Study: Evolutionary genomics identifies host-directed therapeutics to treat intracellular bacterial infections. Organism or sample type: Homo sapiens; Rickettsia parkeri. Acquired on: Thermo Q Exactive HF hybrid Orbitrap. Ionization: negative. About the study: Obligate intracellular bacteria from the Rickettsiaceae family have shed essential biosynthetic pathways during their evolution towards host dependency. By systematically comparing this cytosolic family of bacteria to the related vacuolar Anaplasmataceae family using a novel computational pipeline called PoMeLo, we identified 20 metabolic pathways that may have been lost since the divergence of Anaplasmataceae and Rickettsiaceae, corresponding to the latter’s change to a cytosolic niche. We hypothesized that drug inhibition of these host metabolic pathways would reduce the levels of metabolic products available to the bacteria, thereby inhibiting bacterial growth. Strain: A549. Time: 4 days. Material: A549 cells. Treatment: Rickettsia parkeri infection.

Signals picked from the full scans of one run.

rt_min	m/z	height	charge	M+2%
6.95	1545.2028	1.9e5	1	-
6.96	815.6299	1.1e6	1	16
6.96	857.6449	8.0e5	-	-
6.96	914.6498	6.3e5	1	-
6.96	1592.2576	2.3e5	1	-
6.97	808.5961	3.3e5	-	-
6.97	900.6314	6.8e5	1	17
6.97	835.6177	4.1e5	1	21
6.97	1029.7186	2.0e5	1	-
6.98	870.6682	7.0e5	1	-
6.98	671.5266	2.7e5	1	-
6.98	681.5675	2.1e5	-	-
6.99	223.0280	4.4e5	-	-
6.99	950.6870	3.3e5	1	19
6.99	239.0595	2.7e5	-	-
6.99	661.4977	2.7e5	-	-
6.99	301.7943	2.3e5	-	-
6.99	796.3899	2.2e5	-	-
6.99	685.5422	6.2e5	-	-
6.99	598.5170	2.1e5	-	-
7.00	887.6887	1.4e6	1	-
7.00	688.5173	3.1e5	-	-
7.00	908.6785	2.9e5	1	-
7.00	313.0787	2.4e5	-	-
7.00	936.6716	2.2e5	1	-
7.00	1175.2915	2.0e5	1	-
7.01	873.6739	7.6e5	1	-
7.01	1502.1903	5.3e5	1	44
7.01	810.4049	2.2e5	-	-
7.02	882.6612	5.6e5	1	-
7.02	868.6464	3.3e5	1	-
7.02	1191.7831	3.3e5	-	-
7.02	394.2628	3.1e5	1	-
7.02	705.5780	2.9e5	1	-
7.02	1557.2386	2.3e5	1	40
7.02	813.5392	2.2e5	-	-
7.02	758.5715	1.3e6	-	-
7.02	810.5647	9.7e5	1	-
7.02	796.5501	4.0e5	1	-
7.02	641.5490	3.1e5	1	-
